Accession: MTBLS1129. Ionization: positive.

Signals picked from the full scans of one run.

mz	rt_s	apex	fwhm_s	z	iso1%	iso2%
985.610	422	1.4e4	3	1	60	28
261.650	422	1.3e4	3	2	28	-
520.773	422	1.1e4	2	-	-	-
493.809	422	9.8e3	3	2	80	-
260.806	422	9.3e3	3	-	-	-
290.138	422	9.3e3	4	-	-	-
252.649	422	7.2e3	4	2	40	-
443.251	422	6.1e3	18	-	-	-
459.215	422	5.8e3	3	-	-	-
271.980	422	5.8e3	3	-	-	-
963.635	422	3.8e4	2	1	45	-
500.244	422	1.1e4	4	-	-	-
459.219	422	5.8e3	4	-	-	-
271.984	422	5.5e3	3	-	-	-
483.945	422	1.6e4	2	-	-	-
781.952	422	8.5e3	3	2	76	-
541.293	422	1.2e4	3	2	53	-
514.332	423	3.3e4	3	2	62	-
531.308	423	1.8e4	3	2	57	-
370.366	423	1.5e4	4	1	24	-
533.306	423	8.4e3	3	2	45	-
500.800	423	7.9e3	3	-	-	-
491.795	423	7.8e3	3	2	47	-
522.556	423	5.5e3	2	-	-	-
794.988	423	9.3e3	3	2	89	-
177.956	423	6.1e3	6	-	-	-
525.019	423	5.2e4	3	-	-	-
184.073	423	2.7e4	4	-	-	-
530.374	423	2.1e4	4	-	-	-
528.910	423	2.1e4	3	-	-	-
273.674	423	1.7e4	2	2	46	-
530.133	423	1.3e4	2	-	-	-
291.646	423	9.9e3	3	2	37	-
282.673	424	4.1e4	4	-	-	-
552.333	424	3.7e4	3	2	48	-
535.356	424	3.3e4	3	2	106	-
294.187	424	2.5e4	4	2	40	-
311.163	424	1.4e4	4	2	39	-
797.035	424	1.3e4	3	2	101	-
375.214	424	1.2e4	3	3	59	-
814.009	424	8.0e3	2	2	85	-
312.162	424	6.9e3	2	2	30	-
272.656	424	6.4e3	3	-	-	-
388.203	424	6.2e3	4	2	40	-
290.663	424	4.7e4	4	2	28	-
554.335	424	2.3e4	3	2	58	-
808.028	424	2.2e4	3	2	87	-
303.192	424	1.2e4	4	2	46	-
283.661	424	1.0e4	3	2	29	-
839.522	424	9.3e3	3	2	86	-
289.647	424	6.4e3	3	-	-	-
847.508	424	5.8e3	3	2	93	-
546.775	424	3.1e4	4	-	-	-
592.346	424	1.4e4	4	1	36	-
626.303	424	1.1e4	4	1	21	-
315.648	424	7.7e3	5	2	45	-
585.828	424	7.1e3	3	2	52	-
571.304	424	6.6e3	3	2	59	-
625.313	425	2.0e4	4	-	-	-
323.638	425	1.9e4	5	2	32	-
600.401	425	1.3e4	3	1	28	-
614.334	425	9.2e3	3	1	26	-
546.899	425	7.3e3	2	-	-	-
646.277	425	1.6e4	5	1	53	26
332.628	425	8.3e3	5	-	-	-
630.302	425	6.8e3	4	-	-	-
631.327	425	2.6e4	3	1	23	-
396.382	425	1.3e4	3	1	25	-
744.576	426	7.6e3	4	-	-	-
570.472	427	7.5e3	3	1	40	-
110.008	427	7.3e3	9	-	-	-
84.960	428	1.0e4	9	-	-	-
142.977	428	1.0e4	15	-	-	-
234.040	428	5.5e3	31	-	-	-
530.318	428	2.2e4	3	1	24	-
475.280	428	1.1e4	8	1	24	-
273.646	428	9.2e3	3	-	-	-
490.328	428	7.8e3	3	1	27	-
503.243	428	5.8e3	3	-	-	-
367.319	428	8.4e3	3	1	25	-
724.529	428	6.1e3	3	-	-	-
425.266	428	3.2e4	3	1	23	-
221.120	428	6.5e3	2	-	-	-
311.256	429	1.7e4	3	1	20	-
403.282	429	1.7e4	3	1	24	-
237.219	429	1.3e4	3	1	17	-
294.672	429	5.3e4	3	2	31	-
550.627	429	3.1e4	3	1	5	-
413.221	429	1.4e4	3	1	22	9
184.112	429	1.4e4	2	2	28	-
329.268	429	1.2e4	3	1	19	-
634.337	429	1.1e4	3	1	35	8
588.340	429	7.1e3	3	1	30	-
513.296	429	6.3e3	3	1	32	-
286.681	429	6.1e3	4	-	-	-
788.614	430	8.9e3	24	-	-	-
303.668	430	5.5e3	3	-	-	-
488.357	430	2.2e4	6	-	-	-
214.917	430	8.3e3	8	-	-	-
225.911	431	8.2e3	9	-	-	-
125.987	431	5.1e4	8	-	-	-
341.178	432	5.0e4	2	1	17	-
325.200	432	7.4e3	3	1	30	31
285.221	433	1.5e4	3	1	24	-
359.150	433	1.2e4	3	1	25	-
766.568	433	1.1e4	6	1	31	-
867.541	433	1.7e4	5	1	41	11
832.579	433	6.2e3	7	-	-	-
807.567	433	5.8e3	8	-	-	-
300.289	433	5.7e3	3	-	-	-
808.579	433	5.3e4	5	-	-	-
735.416	433	2.7e4	3	1	38	-
567.271	433	7.7e3	4	-	-	-
893.556	433	6.6e3	4	1	46	33
388.391	433	6.5e3	3	1	28	-
445.268	434	3.1e4	3	1	22	9
522.249	434	2.8e4	4	1	27	39
312.325	434	2.2e4	3	1	19	-
488.538	434	2.1e4	3	-	-	-
448.318	434	2.1e4	3	-	-	-
969.594	434	1.8e4	3	1	46	20
467.938	434	1.7e4	3	-	-	-
484.252	434	1.7e4	5	-	-	-
392.290	434	1.3e4	3	1	24	-
477.312	434	1.2e4	3	2	49	-
502.261	434	1.1e4	3	1	22	-
337.274	434	9.0e3	4	-	-	-
261.643	434	8.9e3	4	2	32	-
798.537	434	8.9e3	5	1	30	-
931.646	434	8.7e3	3	1	45	-
450.332	434	6.8e3	3	1	26	-
282.143	434	6.5e3	4	-	-	-
244.654	434	6.4e3	2	-	-	-
463.257	434	6.3e3	4	-	-	-
741.532	434	6.3e3	4	-	-	-
263.237	434	5.9e3	3	-	-	-
534.300	434	9.5e3	4	1	34	24
265.166	434	8.2e3	4	2	45	-
526.313	435	4.8e4	10	1	22	4
733.402	435	5.9e3	3	1	41	-
379.283	435	1.7e4	3	1	22	-
401.264	435	1.1e4	3	1	22	-
274.673	435	8.7e3	3	-	-	-
209.118	435	6.2e3	3	2	26	-
104.106	436	1.9e4	4	-	-	-
445.121	436	5.5e3	2	1	39	34
482.420	436	3.8e4	3	1	26	4
485.112	436	2.2e4	3	1	38	23
548.295	436	1.1e4	11	1	24	-
282.281	437	5.5e3	4	1	28	-
317.178	437	1.2e4	3	1	19	-
280.232	437	8.2e3	3	-	-	-
197.173	438	1.7e4	50	-	-	-
751.411	439	1.3e4	2	1	44	-
493.341	439	3.1e4	2	1	21	-
514.327	439	1.7e4	3	1	27	-
577.412	440	1.4e4	30	1	21	-
206.105	440	6.5e3	3	2	25	-
340.394	440	6.1e3	3	-	-	-
197.120	440	4.6e4	3	2	22	-
439.235	440	3.1e4	3	1	23	6
355.285	440	3.1e4	3	1	23	-
374.257	440	1.1e4	2	2	48	-
189.129	440	7.2e3	3	-	-	-
423.258	440	7.0e3	3	1	30	-
319.192	440	8.9e3	3	1	22	-
536.407	440	7.7e3	3	-	-	-
456.227	440	5.7e3	3	-	-	-
279.233	441	4.6e4	3	1	19	-
335.152	441	9.4e3	3	1	23	-
427.295	441	8.6e3	2	-	-	-
234.037	442	6.3e3	3	-	-	-
326.305	442	1.1e4	3	1	24	-
184.985	443	8.6e3	20	-	-	-
142.978	444	6.9e3	13	-	-	-
735.416	444	3.3e4	3	1	42	11
361.234	444	1.3e4	28	-	-	-
496.339	444	9.9e3	4	1	23	-
478.327	444	9.3e3	29	1	25	-
217.104	444	6.9e3	30	-	-	-
143.958	444	6.3e3	30	-	-	-
428.334	445	6.6e3	20	1	25	-
185.114	445	5.8e3	29	-	-	-
514.326	446	9.2e3	4	-	-	-
538.386	446	2.3e4	3	1	26	-
493.326	446	1.9e4	2	-	-	-
560.373	446	9.0e3	3	1	27	-
770.608	447	6.5e3	12	-	-	-
368.194	448	2.3e4	2	-	-	-
435.181	448	8.1e3	4	-	-	-
351.217	448	2.4e4	3	1	31	14
387.162	448	2.1e4	3	1	25	-
293.226	448	1.4e4	3	1	24	-
518.358	448	1.2e4	3	1	28	10
329.577	448	1.1e4	2	-	-	-
383.166	448	9.6e3	3	1	22	-
261.130	448	5.9e3	9	-	-	-
742.557	448	5.8e3	10	1	47	-
769.585	448	5.8e3	4	-	-	-
305.248	449	1.9e4	3	1	17	-
